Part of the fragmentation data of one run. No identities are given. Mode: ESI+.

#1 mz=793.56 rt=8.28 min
|m/z|Relative|
|---|---|
|63.903|4|
|101.071|1|
|508.283|1|
|793.560|100|

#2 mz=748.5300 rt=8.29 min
|m/z|Relative|
|---|---|
|89.060|1|
|351.215|1|
|463.252|4|
|464.256|1|
|748.526|100|

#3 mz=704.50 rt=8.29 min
|m/z|Relative|
|---|---|
|89.060|1|
|419.225|4|
|420.229|1|
|704.500|100|

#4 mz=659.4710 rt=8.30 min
|m/z|Relative|
|---|---|
|375.199|2|
|376.204|1|
|659.471|100|

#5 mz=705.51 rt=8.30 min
|m/z|Relative|
|---|---|
|95.086|1|
|419.225|1|
|420.230|1|
|645.470|1|
|705.509|100|

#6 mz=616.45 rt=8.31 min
|m/z|Relative|
|---|---|
|331.173|4|
|616.449|100|

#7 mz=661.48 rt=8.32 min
|m/z|Relative|
|---|---|
|375.200|1|
|376.200|2|
|661.482|100|

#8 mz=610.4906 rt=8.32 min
|m/z|Relative|
|---|---|
|89.060|14|
|133.086|4|
|311.295|100|
|312.298|38|

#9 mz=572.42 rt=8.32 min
|m/z|Relative|
|---|---|
|287.147|4|
|288.150|1|
|572.422|100|

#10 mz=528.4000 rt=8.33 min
|m/z|Relative|
|---|---|
|243.120|3|
|528.395|100|

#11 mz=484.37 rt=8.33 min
|m/z|Relative|
|---|---|
|64.078|3|
|95.086|1|
|133.102|2|
|191.180|1|
|199.094|2|
|484.369|100|

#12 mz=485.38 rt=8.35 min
|m/z|Relative|
|---|---|
|89.060|1|
|109.101|1|
|485.378|100|

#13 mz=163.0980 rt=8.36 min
|m/z|Relative|
|---|---|
|54.035|81|
|68.050|3|
|81.045|67|
|82.053|4|
|95.061|13|
|97.076|5|
|107.086|3|
|110.072|4|
|113.964|14|
|120.056|6|
|121.064|8|
|121.076|6|
|122.072|98|
|123.080|8|
|136.087|35|
|140.082|5|
|146.072|5|
|163.098|100|

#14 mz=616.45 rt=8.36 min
|m/z|Relative|
|---|---|
|89.060|2|
|331.173|3|
|616.448|100|

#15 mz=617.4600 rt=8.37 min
|m/z|Relative|
|---|---|
|95.086|1|
|617.458|100|

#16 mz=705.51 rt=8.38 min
|m/z|Relative|
|---|---|
|89.060|1|
|95.086|1|
|507.369|1|
|645.469|2|
|705.511|100|

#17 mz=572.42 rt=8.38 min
|m/z|Relative|
|---|---|
|89.060|2|
|287.147|3|
|572.421|100|

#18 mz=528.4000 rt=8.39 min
|m/z|Relative|
|---|---|
|89.060|2|
|243.120|4|
|528.395|100|

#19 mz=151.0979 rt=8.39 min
|m/z|Relative|
|---|---|
|56.050|3|
|67.030|5|
|68.050|16|
|69.045|14|
|70.066|3|
|81.045|3|
|82.066|6|
|83.061|9|
|84.056|5|
|93.045|4|
|95.061|4|
|97.077|4|
|107.061|3|
|108.056|2|
|109.064|2|
|109.077|15|
|110.072|52|
|111.055|2|
|111.079|64|
|122.071|5|
|123.091|2|
|124.087|18|
|133.076|2|
|134.071|13|
|135.092|3|
|151.098|100|

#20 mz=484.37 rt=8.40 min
|m/z|Relative|
|---|---|
|57.071|1|
|63.903|4|
|63.906|2|
|81.070|1|
|89.060|3|
|95.086|2|
|107.086|2|
|135.118|1|
|199.094|1|
|219.175|2|
|484.369|100|

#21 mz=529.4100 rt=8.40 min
|m/z|Relative|
|---|---|
|89.060|1|
|529.406|100|

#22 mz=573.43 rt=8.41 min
|m/z|Relative|
|---|---|
|89.060|1|
|193.050|1|
|287.147|1|
|573.433|100|

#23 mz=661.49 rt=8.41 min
|m/z|Relative|
|---|---|
|660.475|28|
|661.486|100|

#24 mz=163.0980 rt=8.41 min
|m/z|Relative|
|---|---|
|54.035|81|
|63.976|4|
|81.045|73|
|82.053|4|
|95.061|12|
|97.077|5|
|107.086|3|
|110.071|3|
|113.964|6|
|120.056|4|
|121.064|11|
|121.076|7|
|122.072|97|
|123.081|7|
|136.087|36|
|140.082|6|
|146.072|4|
|163.098|100|

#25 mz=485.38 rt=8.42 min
|m/z|Relative|
|---|---|
|57.071|1|
|71.086|1|
|89.060|2|
|95.086|1|
|485.381|100|

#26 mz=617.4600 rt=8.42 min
|m/z|Relative|
|---|---|
|81.070|1|
|89.060|1|
|617.460|100|

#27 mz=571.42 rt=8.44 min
|m/z|Relative|
|---|---|
|89.061|3|
|95.086|1|
|287.147|2|
|571.420|100|

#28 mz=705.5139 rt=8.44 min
|m/z|Relative|
|---|---|
|89.060|1|
|95.086|1|
|645.473|1|
|705.512|100|

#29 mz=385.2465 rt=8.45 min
|m/z|Relative|
|---|---|
|57.071|4|
|63.908|3|
|71.086|4|
|102.013|38|
|118.974|7|
|160.995|80|
|273.121|100|
|274.123|7|
|385.247|30|

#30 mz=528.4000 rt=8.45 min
|m/z|Relative|
|---|---|
|89.060|3|
|243.120|3|
|528.396|100|

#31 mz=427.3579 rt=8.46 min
|m/z|Relative|
|---|---|
|57.071|20|
|69.071|31|
|81.070|53|
|83.086|31|
|93.071|27|
|95.086|97|
|97.102|25|
|105.070|15|
|107.086|75|
|109.102|100|
|119.086|29|
|121.101|95|
|123.117|60|
|133.102|30|
|135.117|67|
|137.133|28|
|147.117|59|
|149.132|54|
|153.091|25|
|161.133|34|
|163.149|24|
|175.148|26|
|177.164|18|
|189.165|19|
|191.180|54|
|203.179|38|
|217.195|39|
|309.278|21|

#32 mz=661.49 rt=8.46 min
|m/z|Relative|
|---|---|
|57.071|1|
|81.071|1|
|89.060|2|
|661.486|100|

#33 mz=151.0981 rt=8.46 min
|m/z|Relative|
|---|---|
|56.050|3|
|67.030|5|
|68.050|15|
|69.045|14|
|70.066|4|
|81.045|3|
|82.066|6|
|83.061|10|
|84.056|7|
|85.077|3|
|93.045|4|
|94.066|2|
|95.061|5|
|97.077|5|
|107.061|4|
|108.057|2|
|109.065|3|
|109.077|15|
|110.072|50|
|111.080|68|
|122.072|6|
|123.092|3|
|124.087|17|
|134.071|13|
|135.092|2|
|151.098|100|

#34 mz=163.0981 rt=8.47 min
|m/z|Relative|
|---|---|
|54.035|74|
|68.050|3|
|81.045|70|
|82.053|5|
|83.061|3|
|95.061|11|
|97.076|4|
|110.072|4|
|113.964|5|
|120.056|5|
|121.064|8|
|121.076|7|
|122.072|91|
|123.079|7|
|136.087|40|
|140.082|6|
|146.071|6|
|163.098|100|

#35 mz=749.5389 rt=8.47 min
|m/z|Relative|
|---|---|
|58.066|2|
|59.061|1|
|81.070|1|
|95.086|1|
|109.101|1|
|749.533|100|

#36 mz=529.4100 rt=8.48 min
|m/z|Relative|
|---|---|
|57.071|1|
|89.060|2|
|93.070|1|
|107.086|1|
|529.407|100|

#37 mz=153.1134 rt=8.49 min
|m/z|Relative|
|---|---|
|56.050|3|
|58.066|3|
|59.061|4|
|68.050|9|
|69.045|6|
|70.066|19|
|71.061|7|
|72.045|2|
|72.081|5|
|83.061|4|
|84.056|3|
|85.076|15|
|94.066|3|
|95.061|18|
|96.081|2|
|97.076|5|
|109.076|7|
|110.072|24|
|111.055|3|
|111.080|14|
|111.092|28|
|112.087|66|
|113.107|2|
|122.072|3|
|126.103|5|
|135.091|3|
|136.087|34|
|153.113|100|

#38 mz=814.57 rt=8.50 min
|m/z|Relative|
|---|---|
|447.217|5|
|461.234|9|
|462.237|7|
|507.277|8|
|508.279|4|
|534.263|25|
|535.270|100|
|536.274|48|
|537.278|5|

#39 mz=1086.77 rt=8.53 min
|m/z|Relative|
|---|---|
|1085.762|88|
|1086.765|100|

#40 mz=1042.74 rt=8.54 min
|m/z|Relative|
|---|---|
|1041.733|90|
|1042.735|100|

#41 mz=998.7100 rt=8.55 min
|m/z|Relative|
|---|---|
|997.702|98|
|998.705|100|

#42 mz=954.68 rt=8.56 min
|m/z|Relative|
|---|---|
|953.274|1|
|953.676|97|
|954.679|100|

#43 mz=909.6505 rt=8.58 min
|m/z|Relative|
|---|---|
|909.649|100|

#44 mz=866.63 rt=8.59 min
|m/z|Relative|
|---|---|
|865.624|90|
|866.627|100|

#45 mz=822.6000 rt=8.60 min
|m/z|Relative|
|---|---|
|96.767|2|
|822.600|100|

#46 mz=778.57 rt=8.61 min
|m/z|Relative|
|---|---|
|777.569|100|
|778.573|87|

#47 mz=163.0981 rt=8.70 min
|m/z|Relative|
|---|---|
|54.035|77|
|68.050|3|
|81.045|61|
|82.053|4|
|95.061|13|
|97.077|4|
|110.072|3|
|113.964|5|
|120.056|3|
|121.064|8|
|121.076|6|
|122.072|90|
|123.081|7|
|136.087|44|
|140.082|4|
|146.071|5|
|163.098|100|

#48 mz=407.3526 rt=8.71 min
|m/z|Relative|
|---|---|
|55.055|9|
|57.071|23|
|67.055|6|
|69.071|29|
|71.086|17|
|81.071|23|
|83.086|24|
|85.102|9|
|93.070|5|
|95.086|28|
|97.102|16|
|99.045|100|
|107.086|8|
|109.102|16|
|111.118|8|
|121.102|7|
|123.117|8|
|125.060|96|
|133.102|9|
|135.117|6|
|137.060|9|
|137.132|5|
|141.055|7|
|147.117|7|
|149.133|5|
|175.112|11|
|193.122|6|
|389.342|9|

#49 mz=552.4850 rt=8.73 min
|m/z|Relative|
|---|---|
|57.071|34|
|69.071|6|
|71.087|35|
|73.066|6|
|83.087|5|
|85.103|23|
|89.061|100|
|97.103|5|
|133.087|25|

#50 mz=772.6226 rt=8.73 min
|m/z|Relative|
|---|---|
|57.071|27|
|69.071|5|
|71.087|28|
|73.066|9|
|83.087|5|
|85.103|20|
|87.045|10|
|89.061|100|
|97.103|5|
|117.092|5|
|133.087|21|
|177.113|3|

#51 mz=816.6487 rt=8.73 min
|m/z|Relative|
|---|---|
|57.071|29|
|69.071|6|
|71.087|28|
|73.066|12|
|83.087|6|
|85.103|18|
|87.045|11|
|89.061|100|
|97.102|6|
|117.092|5|
|133.087|23|
|311.297|3|

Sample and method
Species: Euphorbiaceae
Mass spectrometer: Q-Exactive Plus
Preparation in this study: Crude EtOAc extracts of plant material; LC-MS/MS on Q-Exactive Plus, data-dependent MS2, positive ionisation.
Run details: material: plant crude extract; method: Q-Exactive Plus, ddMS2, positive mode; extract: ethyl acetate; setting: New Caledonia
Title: New Caledonian Euphorbiaceae part2
